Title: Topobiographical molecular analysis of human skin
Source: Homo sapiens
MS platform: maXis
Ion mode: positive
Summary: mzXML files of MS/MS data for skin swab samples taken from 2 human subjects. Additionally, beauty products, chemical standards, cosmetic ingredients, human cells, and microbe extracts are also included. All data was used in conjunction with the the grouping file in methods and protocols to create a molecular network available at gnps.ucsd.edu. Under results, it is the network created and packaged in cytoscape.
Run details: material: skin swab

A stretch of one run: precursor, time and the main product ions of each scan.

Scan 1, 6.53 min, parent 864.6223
Peak m/z: 97.0652 107.0832 125.0574 131.0903 133.0823 143.0835 149.0954 177.1114 191.1508 211.1351 213.1099 258.2540 262.0313 279.0898 287.1449 322.7968 334.2373 363.3142 367.1327 398.2599 432.3095 461.2769 554.2780 580.3109 595.2479 618.6049 635.3811 752.4039 808.5222 830.4592 843.5446 847.5974 847.8750 848.6027 861.6191 864.6259
int: 3 3 4 4 6 3 4 6 5 3 4 4 4 4 3 3 3 4 4 5 3 4 4 4 4 4 3 4 5 4 4 10 3 6 7 100

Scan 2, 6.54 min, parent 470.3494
Peak m/z: 132.1017 133.0888 154.0865 155.1345 157.1268 177.1108 222.1190 283.1789 284.1845 291.2290 295.6964 359.3386 362.2426 371.2326 371.7335 373.2159 433.3228 433.8031 438.2576 438.6697 447.7311 451.3604 453.3242 454.3501 455.3484 461.8346 462.3417 462.8431 462.9693 464.3127 464.8095 467.3448 468.2968 468.3916 470.3490
int: 8 16 18 10 8 12 8 14 11 9 14 9 10 20 13 20 11 9 9 9 8 16 15 10 10 100 35 22 9 25 21 10 14 38 53

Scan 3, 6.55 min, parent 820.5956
Peak m/z: 133.0884 185.1319 187.1091 199.1371 226.0385 235.1251 248.1283 255.2373 257.2468 265.1603 292.1900 337.1953 353.2137 371.2344 372.2154 399.2723 419.2359 423.7174 441.2752 442.2779 478.3366 489.3568 494.2905 691.4044 783.5369 785.4725 800.5967 803.5725 804.5768 808.4350 817.4675 817.5159 817.5912 818.5208 818.5984 820.5967
int: 4 4 3 2 3 3 2 3 2 6 2 2 2 2 2 3 2 2 3 4 4 2 3 2 2 3 2 9 5 2 2 2 5 4 3 100

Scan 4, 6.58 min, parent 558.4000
Peak m/z: 123.0777 125.0984 127.1112 133.0854 163.0754 164.0818 177.1115 217.1954 227.1265 245.1367 274.1827 337.1003 379.1789 385.2528 423.2141 435.2037 458.7808 458.8121 459.2856 507.3720 523.3597 523.4067 525.3668 527.8809 528.3701 549.8915 550.3909 550.8929 551.8876 552.3172 552.3642 552.4540 552.8710 553.3845 556.3832 558.4033
int: 6 3 3 9 7 3 7 3 8 4 3 3 4 4 3 3 7 3 4 4 4 3 4 6 6 31 6 4 5 3 5 3 4 5 3 100

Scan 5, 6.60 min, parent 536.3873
Peak m/z: 102.0668 121.0678 124.0802 133.0871 177.1108 204.0202 221.1395 271.2605 274.1793 337.1018 338.1376 364.7834 419.2202 427.3138 436.7675 439.2193 505.8593 508.3400 508.8406 519.3732 525.2852 527.8739 528.3748 528.8799 530.3567 530.8541 532.9421 533.3975 534.3436 536.3898
int: 3 3 5 7 4 3 4 4 3 4 3 3 5 3 4 3 6 5 5 3 3 26 21 8 10 9 3 5 6 100

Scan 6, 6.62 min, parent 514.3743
Peak m/z: 133.0850 134.0856 227.1294 233.0817 265.1617 295.2289 296.2367 315.2866 320.7497 414.7580 415.2664 479.3022 483.8367 484.3484 486.3287 495.3880 496.3941 497.3564 505.8633 506.3643 506.8668 508.3391 508.8389 511.2282 511.3958 512.2294 512.3443 512.4136 514.3758
int: 23 6 4 9 7 5 5 6 7 21 10 5 6 7 6 17 5 8 60 34 8 22 14 8 5 8 6 47 100

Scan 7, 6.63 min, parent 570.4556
Peak m/z: 99.0516 107.0873 117.0941 131.0669 133.0833 141.1637 146.0956 175.2030 177.1111 183.2127 199.1232 205.1491 209.1149 221.1349 222.1418 265.1630 271.2621 283.1798 309.1895 315.2884 327.2054 353.2171 359.3111 360.3191 371.2253 372.2319 373.2424 422.3596 465.3766 551.4156 553.4309 554.4307 555.4379 556.4552 567.3721 570.4576
int: 1 2 2 3 10 1 1 2 5 1 1 1 2 5 2 3 8 5 2 4 2 3 2 2 18 3 2 2 2 2 49 22 7 1 2 100

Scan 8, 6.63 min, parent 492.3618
Peak m/z: 109.0985 124.0833 133.0861 177.1131 265.1604 289.1606 309.1924 318.1982 327.1942 392.7487 393.2516 395.2239 395.7256 399.2602 416.2736 425.1910 432.8173 441.3279 443.2753 443.8045 444.3075 446.7801 446.8186 460.3208 462.3355 483.8503 484.3523 484.8515 486.3258 486.8320 489.3181 489.3651 490.3200 490.3681 492.3629
int: 5 6 12 5 5 7 6 6 6 20 8 11 6 4 6 4 6 6 7 7 6 4 6 5 4 64 57 8 24 13 16 7 9 4 100

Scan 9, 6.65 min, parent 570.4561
Peak m/z: 128.1489 133.0849 177.1106 178.1143 183.2098 221.1379 239.1469 265.1666 266.1606 271.2620 283.1757 287.1785 292.2068 309.1903 310.1952 315.2869 333.1985 353.2106 371.2261 372.2334 374.2329 377.3261 422.3596 426.8784 480.8093 509.4075 510.3965 514.2997 527.3439 531.8507 549.3881 553.4299 554.4327 555.4362 556.4359 570.4559
int: 2 11 12 2 3 9 2 3 2 10 3 2 2 3 3 5 2 5 18 5 2 2 3 2 2 5 3 2 2 3 2 64 18 6 2 100

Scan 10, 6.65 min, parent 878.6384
Peak m/z: 97.0613 113.0585 123.1130 133.0849 139.0739 146.1086 147.0728 177.1126 184.2078 187.1064 212.1155 219.1150 221.1393 263.0750 289.2171 309.1981 337.0856 353.2299 366.2379 373.2068 416.4316 450.7607 678.3552 679.3968 771.4073 781.4565 781.5222 782.5244 783.5297 817.5855 831.1295 861.6102 862.6144 875.4650 875.5408 878.6418
int: 1 3 1 2 2 2 1 3 1 1 1 1 2 2 1 1 1 2 1 1 1 1 1 1 1 1 5 5 1 1 1 12 4 2 1 100

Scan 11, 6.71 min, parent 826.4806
Peak m/z: 103.0198 117.0753 119.0767 145.0682 147.0466 149.0420 177.1192 189.0952 191.0767 221.0848 221.1187 222.0844 223.0813 225.0412 231.1423 235.0984 239.0945 240.0933 241.0918 263.1288 277.1461 303.0622 309.1398 310.1363 313.2690 337.1989 411.1980 627.9560 629.3539 630.3603 631.3574 666.6366 707.5781 809.4509 810.4509 826.4833
int: 3 2 3 3 6 2 2 3 3 16 2 3 2 2 2 5 13 3 2 2 2 2 3 2 2 2 2 2 14 9 3 2 2 5 2 100

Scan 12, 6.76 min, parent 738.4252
Peak m/z: 111.0781 121.0964 126.9679 133.0879 147.0495 149.0976 150.0486 151.0195 159.0993 206.1215 221.0836 227.1186 235.1029 279.1275 280.1405 333.1589 337.1297 355.2202 365.1273 383.2170 411.2430 449.1460 459.8692 481.2589 494.7417 497.2748 515.2474 541.3001 639.9099 651.4939 707.4426 722.4230 735.4889 736.4329 736.5103 738.4274
int: 7 8 8 13 14 8 10 8 8 8 8 16 12 13 8 8 8 8 8 8 8 8 8 8 8 8 8 29 8 8 10 8 10 8 8 100

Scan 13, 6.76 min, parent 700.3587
Peak m/z: 89.0599 104.0236 133.0848 148.0511 151.1099 163.0756 177.1106 215.1815 223.0803 229.1429 235.1008 236.0284 264.0403 265.1624 309.1949 315.2869 344.1548 355.2834 356.1688 356.2859 357.2823 441.2346 463.7699 481.2851 497.2759 499.2771 500.2828 503.3029 663.3925 685.5035 686.5144 687.5175 696.4069 697.4034 698.4053 700.3611
int: 4 4 7 5 5 8 4 4 5 4 5 4 4 5 5 6 4 12 5 7 4 4 4 4 4 7 4 6 4 21 16 4 14 19 14 100

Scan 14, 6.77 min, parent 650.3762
Peak m/z: 103.0204 117.0716 145.0666 147.0470 148.0485 161.0979 189.0929 191.0727 205.1227 221.0844 235.0998 236.0999 239.0948 265.1096 277.1477 279.1251 309.1352 321.1732 323.1503 337.1023 365.1343 367.1781 411.2018 412.2076 453.2509 454.2524 455.2523 615.3388 616.3427 633.3520 650.3779
int: 10 2 4 31 2 3 3 18 2 9 11 2 6 2 2 8 2 2 3 7 3 3 9 2 92 20 6 5 2 3 100

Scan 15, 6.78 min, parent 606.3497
Peak m/z: 101.0407 103.0198 117.0721 133.0858 145.0671 147.0466 148.0493 149.0451 161.0979 165.0553 189.0938 191.0728 192.0741 205.1255 221.0830 233.1216 235.0981 239.0940 240.0973 277.1431 279.1254 309.1354 321.1735 322.1729 323.1501 351.1653 367.1786 368.1761 369.1807 409.2240 410.2269 411.2274 571.3124 572.3118 589.3269 606.3511
int: 5 10 2 3 8 35 4 2 4 2 3 22 2 2 7 4 15 9 2 5 13 4 2 2 4 4 12 2 2 100 26 7 6 3 3 72

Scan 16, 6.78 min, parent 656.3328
Peak m/z: 133.0864 147.0450 149.0439 177.1116 191.0738 207.1874 229.1546 237.0998 265.1538 271.2544 309.1808 311.1450 315.2842 339.1048 355.2783 362.3297 365.1332 366.1353 373.2146 415.2034 431.3428 453.2523 454.2524 455.2489 456.2458 459.2767 571.2993 597.4503 617.3219 635.3612 641.4852 642.4857 652.3772 653.3759 654.3735 656.3356
int: 5 3 4 12 4 3 4 3 4 4 4 3 6 3 3 3 5 5 3 4 3 7 9 7 7 15 4 5 4 5 33 11 5 12 11 100

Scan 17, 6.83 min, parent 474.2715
Peak m/z: 101.0411 103.0207 145.0683 147.0469 161.0980 189.0935 190.0959 235.0975 277.1461 278.1482 279.1438
int: 2 6 3 5 3 37 4 7 100 20 6

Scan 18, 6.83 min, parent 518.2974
Peak m/z: 103.0203 104.0236 105.0348 133.0856 145.0669 146.0693 147.0466 161.1039 177.0900 189.0935 190.0902 191.0722 205.1225 206.1272 213.1119 221.0846 233.1187 234.1196 235.0992 239.0975 265.1110 266.1078 277.1442 279.1288 280.1255 309.1359 310.1391 321.1713 322.1729 323.1741 441.2234 483.2579 499.3686 501.2679 515.3621 518.3008
int: 9 3 3 3 17 2 10 3 6 8 2 8 4 3 3 3 20 3 3 3 3 4 9 3 3 5 3 100 21 4 2 6 2 3 2 5

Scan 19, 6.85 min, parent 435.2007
Peak m/z: 105.0704 113.1283 127.1483 133.0849 139.0177 147.0479 150.0876 151.0927 157.1229 158.1228 159.1369 166.0855 177.1138 181.0350 183.2109 195.1233 233.1184 233.1568 234.1234 235.1197 239.1486 253.1232 271.2693 295.1473 308.0143 315.2905 317.2117 378.3346 383.1702 413.1953 415.2475 421.3521 427.7458 432.7810 433.2971 435.2018
int: 2 2 4 14 2 2 2 3 6 2 3 2 8 2 5 4 7 2 3 3 63 2 4 2 2 2 2 2 2 2 2 75 3 2 2 100

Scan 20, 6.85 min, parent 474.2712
Peak m/z: 103.0197 121.0657 133.0164 143.0835 145.0669 147.0482 163.0788 164.0880 177.1135 188.1004 189.0939 191.0726 195.1225 219.1365 221.0921 232.1303 233.1225 235.0997 236.1002 237.0922 267.1474 277.1447 278.1460 279.1438 292.1968 327.1406 329.1898 336.2103 367.1943 373.2151 377.3241 378.3260 413.3754 431.3925 453.1406 457.2422
int: 7 4 4 4 11 10 7 4 10 5 24 4 3 4 5 4 7 6 4 4 4 100 19 6 4 4 4 3 7 4 8 4 8 6 4 4

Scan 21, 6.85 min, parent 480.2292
Peak m/z: 127.1113 133.0864 177.1102 183.2077 184.2106 195.1203 221.1359 226.1372 239.1529 265.1646 271.2612 278.1454 283.1750 284.1789 315.2812 399.3113 421.3565 425.3781 433.1947 465.3784 466.3832 478.3220 478.3632 480.2313
int: 2 12 18 8 3 5 7 2 5 3 6 3 99 17 4 7 3 2 3 100 18 3 5 12

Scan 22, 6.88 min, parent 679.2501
Peak m/z: 95.0505 95.0892 105.0337 109.0964 121.1041 137.0952 169.0347 195.1010 205.1293 219.1424 257.1433 278.1838 310.8365 318.0990 325.1944 335.1794 337.1040 338.1055 365.1345 366.1377 367.1433 371.3311 413.2368 417.2029 419.2439 437.4006 453.3224 483.3544 499.3624 535.3117 561.2601 642.4064 660.4479 660.8539 676.4603 677.4427
int: 3 3 2 2 2 2 2 2 2 3 2 2 2 2 2 3 50 17 100 22 7 3 2 2 2 3 3 2 2 3 2 2 2 2 3 6

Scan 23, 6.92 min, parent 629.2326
Peak m/z: 105.0340 107.0832 109.1048 122.0828 123.1219 141.9348 163.0769 164.0802 165.0801 165.1312 165.1644 185.1373 207.0616 214.1371 230.1491 257.2518 261.1081 269.0876 273.1316 295.1826 325.2005 337.1057 409.2979 414.3086 429.3715 433.1881 433.3398 439.3447 445.3640 450.3728 522.9386 551.2167 591.3950 600.3375 611.4854 629.2368
int: 8 3 4 4 4 3 4 5 3 3 4 4 4 4 3 4 8 4 3 5 3 6 3 3 4 3 3 6 3 4 4 3 4 3 4 100

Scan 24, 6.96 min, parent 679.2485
Peak m/z: 95.0864 105.0673 116.0610 121.0679 123.0844 133.0999 135.0775 163.0734 163.1089 208.1358 221.1306 223.1451 227.1268 258.9414 287.1719 288.1667 289.2037 309.1353 325.1694 337.1034 338.1033 339.1139 365.1348 366.1382 367.1400 411.1824 413.2167 420.3398 451.3690 468.3063 469.3782 489.3260 536.1970 587.3583 621.4368 675.9758
int: 3 2 2 2 2 2 2 3 2 2 3 3 4 3 3 2 3 3 3 58 14 4 100 27 7 3 3 3 3 3 2 2 3 2 2 2

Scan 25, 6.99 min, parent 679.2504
Peak m/z: 155.1073 161.1218 177.1114 199.1223 221.1411 227.1698 246.1374 285.2783 318.7092 337.1031 338.1065 339.1119 342.1896 349.2055 365.1346 366.1368 366.1962 367.1398 388.2461 645.4238 664.7081 667.4738 667.9720 669.9420 670.4518 675.4745 675.5933 675.9779 676.4731 677.4226
int: 2 2 2 3 3 2 2 3 2 50 10 2 3 3 100 23 3 3 2 3 2 2 6 2 3 3 2 4 3 6

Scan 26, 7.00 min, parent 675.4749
Peak m/z: 76.9485 127.0799 141.1614 146.1044 149.1003 163.0749 177.1087 187.1364 218.2075 227.1235 239.1203 254.1300 254.2822 255.2405 284.0875 311.2538 337.1030 338.1088 341.2819 343.1484 344.1573 365.1344 366.1345 369.2247 407.3334 419.3243 440.3162 460.3527 589.2824 599.7628 621.4319 644.9479 658.4388 673.3615 673.4174 675.4731
int: 3 3 3 3 3 9 3 3 3 4 3 3 3 3 3 3 73 8 3 4 4 100 9 3 3 3 3 3 3 3 3 5 3 7 6 34

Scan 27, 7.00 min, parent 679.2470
Peak m/z: 135.0821 141.0882 147.1163 199.1372 205.1550 221.1306 227.1174 232.1288 233.1538 285.2850 313.2281 316.1342 319.2455 335.0812 337.1037 338.1043 339.1103 339.2079 351.1103 355.2109 365.1339 366.1390 367.1397 372.2945 397.2529 493.3540 510.7893 548.3498 629.9057 666.9654 667.4526 669.4421 675.4767 676.4804 677.3492 677.4255
int: 2 2 2 2 2 2 3 5 2 2 2 2 2 2 46 7 5 3 2 2 100 28 6 2 2 3 2 4 2 2 4 5 4 4 2 8

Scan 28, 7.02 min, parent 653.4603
Peak m/z: 133.0851 149.1319 166.0892 171.0985 177.1125 311.2561 312.2507 325.1919 336.1798 337.1038 338.1089 339.1061 365.1371 366.1409 367.1468 406.7277 483.3655 484.3707 484.7717 495.3342 570.4420 575.4127 577.4139 636.4040 637.4420 638.4334 644.9413 645.4592 645.9490 645.9893 647.4251 647.9526 650.4307 651.3950 651.4384 653.4612
int: 5 2 2 3 4 2 3 3 3 100 26 5 13 7 3 3 7 2 2 3 3 7 2 3 4 3 4 5 3 2 2 2 4 4 4 81

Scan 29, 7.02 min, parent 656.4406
Peak m/z: 102.0650 133.0837 155.0949 157.0595 163.0455 177.1144 213.1245 221.1207 232.1853 309.2752 329.2475 338.1082 339.1085 355.2838 365.1342 366.1429 391.2998 413.2207 421.2314 471.3660 483.3647 484.3706 575.4069 576.4184 614.2662 622.9493 636.4461 644.9473 645.4561 647.9058 653.3239 653.4604 653.8996 653.9698 654.4609 656.4388
int: 9 18 14 8 9 12 8 9 8 9 8 10 13 11 56 13 9 8 9 9 32 14 17 13 9 9 10 14 20 9 11 100 8 37 56 63

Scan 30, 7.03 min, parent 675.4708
Peak m/z: 109.0632 149.0585 167.1556 183.1813 243.0981 275.1944 295.2229 337.1031 338.1072 343.1528 343.1870 344.1586 360.1862 360.2589 365.1352 366.1393 418.3083 455.3338 473.2498 473.3190 485.3453 513.1824 557.2638 575.4161 576.4258 635.4765 655.3755 655.4461 657.4615 660.3909 666.9191 672.3435 672.4872 672.5403 673.4871 675.4778
int: 2 7 3 2 3 3 3 52 7 9 2 3 4 2 100 12 4 3 3 4 3 2 2 5 6 3 6 4 2 2 2 3 5 5 3 10

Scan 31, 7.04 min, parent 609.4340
Peak m/z: 105.0333 133.0849 134.0906 163.0744 164.0801 177.1161 199.1231 221.1166 222.1185 235.2020 267.1548 337.1100 365.1407 369.1294 377.2138 393.3553 395.3641 396.3689 427.1765 443.3165 509.3938 526.4243 531.3814 532.3829 600.9233 601.2632 601.4244 601.9200 603.8888 603.9202 606.3864 607.2473 607.3600 607.4154 607.4338 609.4351
int: 12 7 5 43 12 8 4 16 6 4 11 7 5 4 6 4 27 9 5 5 4 5 25 8 10 4 6 6 4 4 4 4 4 5 4 100

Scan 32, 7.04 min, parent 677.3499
Peak m/z: 96.0552 105.0336 105.0725 110.1038 142.9403 163.0748 183.1194 222.0479 226.1491 233.1568 239.0851 265.1526 279.0932 309.1237 337.1033 338.1092 339.1184 359.2128 365.1349 366.1377 433.7865 452.3295 497.2785 525.8294 557.4017 558.4113 559.4104 577.4123 602.3264 643.4369 654.9284 663.4411 667.8589 675.4263 675.4752 677.3513
int: 2 5 2 2 4 6 2 2 3 2 5 3 3 4 48 9 2 3 100 17 3 2 2 2 10 4 3 3 3 2 3 4 2 7 3 42

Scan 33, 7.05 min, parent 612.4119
Peak m/z: 133.0847 159.1131 163.0746 177.1143 190.1180 198.2319 221.1360 222.1220 255.2107 283.1711 289.1552 290.2968 325.2013 337.1062 338.2146 395.3664 396.3702 397.3744 429.3699 447.3824 476.2300 494.2799 531.3842 532.3895 600.9237 601.3315 601.4235 601.9334 603.3968 609.4365 609.9373 610.3854 610.4389 612.4161
int: 9 8 7 9 5 6 9 6 7 6 6 6 19 6 6 56 29 7 6 6 5 6 18 11 16 6 20 9 8 100 81 7 59 92

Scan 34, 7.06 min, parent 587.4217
Peak m/z: 98.1022 102.0689 133.0854 139.1513 155.0960 169.1226 197.2199 275.1778 311.2613 333.3038 337.1133 415.2662 418.7881 535.8424 568.3141 569.3832 570.3885 578.9117 579.4114 579.9097 581.3898 581.8806 584.4456 585.3416 585.3977 585.7258 587.4235
int: 2 2 10 3 4 2 3 2 2 2 4 2 2 2 3 3 2 13 6 3 9 4 3 2 3 2 100

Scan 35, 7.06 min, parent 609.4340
Peak m/z: 103.0404 105.0346 117.0913 124.0789 127.0731 133.0849 141.1141 163.0748 164.0760 169.0890 189.1215 221.1147 223.1157 267.1577 281.2429 289.2645 366.1307 369.1326 370.1317 395.3654 396.3693 411.3648 427.1720 429.3631 478.3626 531.3831 560.8738 578.9125 583.4521 594.4224 597.8506 601.4263 606.3193 607.3757 607.4278 609.4331
int: 8 14 7 8 8 16 9 63 21 8 8 28 8 11 8 8 12 12 14 25 18 16 13 11 9 21 8 8 8 8 8 13 8 8 8 100

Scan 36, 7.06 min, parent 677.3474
Peak m/z: 95.0834 105.0330 123.1152 141.1164 142.9378 149.0571 150.0680 154.0789 163.0752 164.0792 165.1261 201.1650 287.1609 297.1967 332.2303 335.2376 337.1050 338.1075 339.1125 361.2668 365.1345 366.1387 367.1436 422.7643 451.3351 466.2863 491.3422 557.3989 558.4080 559.4122 597.4635 629.8955 660.4348 661.4929 674.4335 677.3516
int: 3 5 3 2 4 4 3 3 5 4 3 3 5 3 3 3 52 11 4 3 100 19 4 3 3 3 3 13 4 4 4 3 3 3 4 32

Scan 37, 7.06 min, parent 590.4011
Peak m/z: 75.9784 89.0598 102.0659 111.0676 117.0919 133.0856 178.1283 221.1438 283.1833 285.2816 295.6871 307.2610 327.7592 333.1822 337.1014 349.1979 377.2128 411.3582 419.2310 419.2602 566.1502 571.3967 578.9104 579.4108 579.9091 580.4738 581.3899 581.8950 582.3777 587.4232 587.8159 587.9261 587.9938 588.3507 588.4276 590.4017
int: 5 5 9 5 6 16 5 6 8 6 5 6 8 8 23 5 6 5 7 5 5 5 19 18 7 5 12 7 8 100 5 73 6 6 31 53

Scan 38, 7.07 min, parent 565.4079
Peak m/z: 122.0652 133.0857 144.0816 177.1119 221.1324 274.1825 285.2815 289.1621 313.2712 333.1939 365.1336 377.2139 458.7868 459.8365 461.2658 512.3777 548.3867 556.8961 557.0870 557.3964 557.8992 558.3246 558.4076 559.3746 559.8795 562.3397 563.3555 565.4116
int: 3 7 2 7 5 2 3 3 2 4 2 4 2 2 3 3 3 19 2 14 7 3 4 7 3 2 4 100

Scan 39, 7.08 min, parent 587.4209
Peak m/z: 113.0564 133.0841 141.0904 147.1042 173.1302 213.1795 241.1380 241.1936 255.2117 261.1149 292.1899 299.1500 301.1443 313.1681 325.1800 337.1061 411.3757 458.3310 520.8490 524.5262 530.3522 536.3936 536.8967 554.8257 555.4175 556.8914 558.1743 571.3893 573.3823 578.9078 579.4057 581.8972 584.4864 585.4323 585.8556 587.4242
int: 8 9 9 10 8 10 11 9 8 9 10 9 8 8 9 10 8 10 8 8 9 9 9 9 12 10 11 18 9 32 19 9 13 15 12 100

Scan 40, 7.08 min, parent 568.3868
Peak m/z: 133.0860 177.1099 198.2291 199.1258 221.1363 265.1655 285.2762 289.1605 329.3064 333.1875 377.2173 421.2409 458.7867 459.2858 469.3504 519.3483 556.8986 557.3983 557.8998 559.3736 559.8752 565.4089 565.5164 565.9119 566.4124 568.3885
int: 23 12 7 6 6 6 8 6 9 9 11 9 9 15 7 7 35 21 11 27 14 100 6 91 53 92
